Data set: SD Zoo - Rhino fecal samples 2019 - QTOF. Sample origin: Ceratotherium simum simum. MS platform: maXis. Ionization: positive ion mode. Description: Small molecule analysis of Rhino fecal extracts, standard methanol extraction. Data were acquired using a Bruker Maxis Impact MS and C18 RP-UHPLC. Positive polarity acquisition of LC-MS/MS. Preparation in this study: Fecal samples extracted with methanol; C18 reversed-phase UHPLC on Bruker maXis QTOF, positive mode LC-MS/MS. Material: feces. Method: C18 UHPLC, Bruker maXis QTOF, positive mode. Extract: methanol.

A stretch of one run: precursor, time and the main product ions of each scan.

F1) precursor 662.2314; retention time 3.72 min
m/z: 249.091; 253.086; 267.102; 268.105; 295.097; 296.100; 313.107
Intensity: 33; 30; 205; 37; 999; 199; 114

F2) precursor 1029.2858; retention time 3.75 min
m/z: 353.098; 369.068; 370.065; 387.076; 388.078; 389.078; 699.175; 700.179; 701.175
Intensity: 32; 268; 53; 999; 216; 38; 883; 345; 106

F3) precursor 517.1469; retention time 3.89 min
m/z: 105.070; 152.074; 225.054; 313.129; 333.062; 351.181; 386.188; 423.129; 425.130; 471.108; 473.159; 474.162; 501.103; 517.148
Intensity: 28; 25; 25; 25; 59; 26; 25; 46; 45; 33; 158; 36; 44; 999

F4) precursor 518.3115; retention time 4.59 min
m/z: 109.101; 121.101; 123.041; 133.102; 159.121; 163.113; 259.142; 331.165; 382.247; 400.251; 418.256; 515.301; 515.426; 518.309
Intensity: 89; 56; 58; 53; 54; 53; 83; 63; 128; 80; 67; 54; 72; 999

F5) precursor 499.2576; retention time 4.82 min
m/z: 237.108; 267.117; 269.106; 287.117; 305.128; 306.133; 323.056; 339.088; 382.335; 386.269; 404.282; 481.187; 497.245; 499.262
Intensity: 106; 87; 505; 582; 999; 197; 148; 110; 222; 278; 180; 214; 106; 170

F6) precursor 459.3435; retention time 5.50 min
m/z: 105.070; 121.100; 135.080; 147.117; 161.133; 175.114; 213.167; 286.103; 345.165; 377.186; 383.331; 384.328; 457.318; 459.343
Intensity: 46; 52; 50; 67; 86; 53; 53; 53; 57; 49; 82; 48; 48; 999

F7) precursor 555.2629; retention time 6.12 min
m/z: 121.065; 163.074; 193.052; 237.107; 383.187; 438.243; 483.280; 484.273; 498.264; 509.212; 510.227; 527.263; 537.255; 555.261
Intensity: 20; 24; 23; 29; 47; 23; 98; 21; 35; 31; 30; 109; 21; 999

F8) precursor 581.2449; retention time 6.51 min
m/z: 137.056; 149.097; 165.091; 175.151; 209.080; 211.090; 237.112; 295.152; 335.191; 508.210; 567.279; 578.385; 579.344; 581.239
Intensity: 71; 61; 64; 70; 57; 53; 85; 63; 70; 144; 57; 83; 57; 999

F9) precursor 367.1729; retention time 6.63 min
m/z: 137.061; 165.092; 166.096; 194.131; 237.110; 347.259; 348.261; 365.269
Intensity: 43; 49; 37; 31; 51; 188; 98; 999

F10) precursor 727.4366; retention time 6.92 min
m/z: 133.085; 144.078; 149.097; 177.112; 247.207; 291.230; 323.140; 363.217; 385.180; 451.232; 496.255; 539.294; 683.414; 727.435
Intensity: 67; 28; 19; 28; 42; 25; 18; 22; 17; 22; 19; 15; 33; 999

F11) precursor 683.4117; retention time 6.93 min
m/z: 89.057; 121.063; 133.087; 155.098; 163.111; 177.115; 247.205; 291.226; 363.219; 407.212; 457.331; 531.105; 555.261; 683.410
Intensity: 27; 17; 36; 15; 21; 13; 29; 20; 15; 17; 22; 17; 17; 999

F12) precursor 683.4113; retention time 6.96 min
m/z: 89.061; 123.042; 133.086; 165.093; 197.079; 247.206; 291.238; 341.153; 363.215; 589.217; 591.210; 639.385; 681.449; 683.410
Intensity: 30; 49; 70; 31; 32; 60; 30; 24; 110; 29; 27; 33; 31; 999

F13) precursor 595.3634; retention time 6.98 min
m/z: 111.084; 123.043; 133.087; 137.096; 181.082; 189.053; 235.138; 237.109; 239.128; 363.212; 470.243; 479.310; 579.430; 593.285
Intensity: 385; 683; 559; 389; 761; 412; 371; 371; 371; 398; 532; 999; 380; 692

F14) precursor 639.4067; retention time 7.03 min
m/z: 121.102; 209.080; 223.094; 251.112; 639.408
Intensity: 5; 6; 9; 5; 999

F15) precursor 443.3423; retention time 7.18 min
m/z: 95.083; 119.088; 121.065; 133.104; 135.118; 147.118; 165.091; 169.089; 181.082; 189.162; 238.113; 295.147; 441.313; 443.344
Intensity: 45; 31; 57; 36; 32; 35; 38; 33; 53; 62; 30; 33; 31; 999

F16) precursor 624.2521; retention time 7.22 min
m/z: 477.989; 540.006; 545.219; 558.019; 605.239; 622.029
Intensity: 39; 132; 43; 36; 40; 999

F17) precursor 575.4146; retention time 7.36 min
m/z: 121.102; 123.044; 169.092; 179.101; 443.225; 573.419; 575.412
Intensity: 27; 27; 24; 26; 26; 28; 999

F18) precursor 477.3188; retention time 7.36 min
m/z: 107.087; 149.133; 161.135; 175.148; 179.098; 383.335; 474.347; 477.320
Intensity: 86; 57; 57; 53; 57; 50; 82; 999

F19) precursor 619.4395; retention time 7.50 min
m/z: 289.940; 331.953; 351.958; 352.947; 393.970; 413.974; 415.972; 455.991; 476.000; 477.992; 540.006; 540.997; 558.016; 619.438
Intensity: 71; 135; 103; 50; 205; 104; 91; 199; 99; 352; 883; 62; 267; 999

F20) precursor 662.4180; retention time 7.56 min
m/z: 222.108; 335.195; 462.258; 463.257; 476.275; 534.319; 548.335; 589.356; 590.360; 591.364; 605.353; 659.433; 660.427; 662.417
Intensity: 41; 47; 93; 31; 165; 47; 66; 349; 118; 35; 32; 55; 40; 999

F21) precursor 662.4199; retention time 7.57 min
m/z: 222.111; 277.154; 377.206; 435.251; 462.261; 476.275; 477.277; 534.313; 548.337; 589.358; 590.361; 659.422; 660.432; 662.418
Intensity: 88; 35; 40; 42; 88; 216; 34; 40; 83; 559; 138; 50; 36; 999

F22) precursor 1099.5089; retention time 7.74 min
m/z: 549.250; 550.253; 551.265; 552.269; 553.266; 554.255
Intensity: 148; 77; 999; 384; 144; 31

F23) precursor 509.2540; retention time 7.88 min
m/z: 179.068; 181.082; 209.077; 408.233; 409.240; 410.239; 421.202; 422.207; 437.271; 480.222; 481.260; 482.267; 507.240; 509.255
Intensity: 29; 25; 33; 29; 67; 32; 58; 31; 28; 34; 101; 65; 150; 999

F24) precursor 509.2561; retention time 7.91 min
m/z: 123.041; 193.033; 209.078; 235.094; 235.126; 237.116; 265.103; 408.238; 409.230; 448.224; 481.255; 482.265; 507.240; 509.253
Intensity: 44; 47; 80; 54; 47; 50; 66; 59; 68; 45; 113; 92; 216; 999

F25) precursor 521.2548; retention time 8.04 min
m/z: 433.200; 447.222; 448.226; 449.273; 461.229; 462.245; 463.249; 478.237; 492.213; 493.260; 494.264; 506.229; 519.262; 521.255
Intensity: 10; 9; 15; 32; 8; 56; 21; 11; 8; 40; 14; 10; 119; 999

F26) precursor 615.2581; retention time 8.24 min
m/z: 123.042; 163.073; 181.085; 197.078; 211.094; 235.135; 237.108; 279.120; 295.153; 539.243; 540.245; 541.257; 579.241; 612.421
Intensity: 82; 83; 105; 127; 92; 69; 100; 64; 99; 999; 362; 241; 65; 99

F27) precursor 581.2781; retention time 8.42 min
m/z: 123.043; 181.081; 197.078; 209.078; 223.092; 237.113; 309.139; 335.152; 549.255; 550.255; 551.264; 553.275; 554.283; 581.276
Intensity: 35; 37; 39; 36; 28; 31; 28; 31; 68; 185; 103; 112; 46; 999

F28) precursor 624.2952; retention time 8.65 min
m/z: 477.990; 540.007; 545.262; 558.019; 622.029
Intensity: 38; 118; 32; 47; 999

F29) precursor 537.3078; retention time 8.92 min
m/z: 123.042; 181.082; 193.080; 195.100; 209.077; 223.095; 237.110; 252.129; 267.129; 293.135; 351.186; 479.224; 535.266; 537.310
Intensity: 36; 31; 44; 35; 49; 51; 104; 29; 31; 43; 51; 28; 109; 999

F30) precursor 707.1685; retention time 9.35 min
m/z: 123.040; 137.057; 177.085; 181.081; 223.062; 237.110; 249.113; 329.159; 345.161; 351.174; 355.076; 357.067; 705.381; 707.166
Intensity: 75; 46; 53; 46; 40; 60; 37; 44; 42; 38; 42; 53; 49; 999

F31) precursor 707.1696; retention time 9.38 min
m/z: 137.060; 179.066; 184.889; 211.095; 237.109; 251.123; 293.131; 311.141; 355.070; 356.070; 357.068; 359.029; 705.368; 707.168
Intensity: 19; 23; 20; 20; 35; 22; 22; 25; 38; 20; 33; 26; 20; 999

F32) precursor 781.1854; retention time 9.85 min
m/z: 123.042; 137.058; 195.100; 209.081; 237.110; 267.117; 311.150; 325.166; 355.070; 357.065; 357.150; 395.161; 779.411; 781.185
Intensity: 53; 88; 37; 45; 113; 42; 62; 39; 54; 36; 42; 36; 41; 999

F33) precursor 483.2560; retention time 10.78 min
m/z: 123.041; 179.067; 181.084; 193.081; 195.100; 197.077; 209.078; 223.098; 235.130; 237.109; 293.137; 295.152; 481.248; 483.256
Intensity: 656; 398; 423; 475; 225; 247; 205; 245; 355; 999; 180; 479; 260; 333

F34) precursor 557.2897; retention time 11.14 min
m/z: 123.041; 181.084; 193.083; 195.099; 197.077; 209.078; 211.094; 223.092; 226.952; 237.108; 251.127; 295.152; 311.148; 555.283
Intensity: 999; 474; 282; 417; 328; 342; 292; 308; 360; 738; 520; 624; 423; 526

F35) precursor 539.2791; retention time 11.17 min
m/z: 123.040; 179.067; 181.082; 223.093; 235.131; 237.109; 251.125; 281.295; 282.279; 283.280; 295.150; 299.305; 537.260; 539.284
Intensity: 247; 180; 246; 199; 204; 405; 159; 282; 999; 241; 265; 215; 241; 171

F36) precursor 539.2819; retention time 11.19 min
m/z: 123.040; 181.083; 193.082; 195.098; 197.077; 237.110; 281.295; 282.278; 283.284; 293.136; 295.151; 299.304; 537.255; 539.287
Intensity: 138; 123; 88; 80; 87; 171; 113; 999; 160; 73; 156; 182; 71; 88

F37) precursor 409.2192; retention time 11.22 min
m/z: 123.041; 177.087; 179.068; 179.103; 195.098; 223.094; 237.109; 291.158; 293.136; 295.149; 349.164; 351.177; 407.237; 409.220
Intensity: 233; 145; 387; 226; 191; 262; 999; 211; 136; 183; 144; 240; 175; 405

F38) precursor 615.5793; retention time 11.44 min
m/z: 123.043; 137.057; 158.964; 179.068; 181.084; 209.080; 235.128; 237.109; 295.148; 309.165; 311.144; 329.157; 613.315; 615.579
Intensity: 91; 92; 55; 54; 160; 109; 58; 70; 103; 73; 66; 57; 56; 999

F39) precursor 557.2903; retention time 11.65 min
m/z: 123.041; 137.057; 158.964; 179.067; 181.085; 195.099; 197.079; 226.953; 237.108; 251.126; 253.105; 255.118; 295.153; 311.144
Intensity: 999; 342; 499; 329; 525; 329; 395; 284; 728; 305; 314; 323; 497; 327

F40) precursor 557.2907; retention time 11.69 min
m/z: 123.041; 137.056; 181.084; 193.084; 195.100; 197.076; 237.110; 253.142; 267.122; 295.152; 311.145; 555.276; 555.320; 557.293
Intensity: 999; 774; 588; 454; 846; 491; 998; 478; 420; 490; 508; 565; 428; 559

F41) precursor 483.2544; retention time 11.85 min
m/z: 121.063; 123.041; 177.089; 181.083; 193.083; 195.099; 209.078; 221.114; 223.096; 237.109; 293.136; 295.153; 351.175; 481.264
Intensity: 241; 614; 219; 335; 224; 389; 303; 235; 287; 999; 261; 525; 230; 262

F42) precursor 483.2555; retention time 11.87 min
m/z: 123.041; 177.089; 179.068; 179.104; 181.084; 193.082; 195.099; 237.110; 251.125; 295.152; 309.163; 481.232; 481.275; 483.257
Intensity: 817; 265; 287; 225; 424; 294; 387; 999; 355; 578; 236; 234; 414; 302
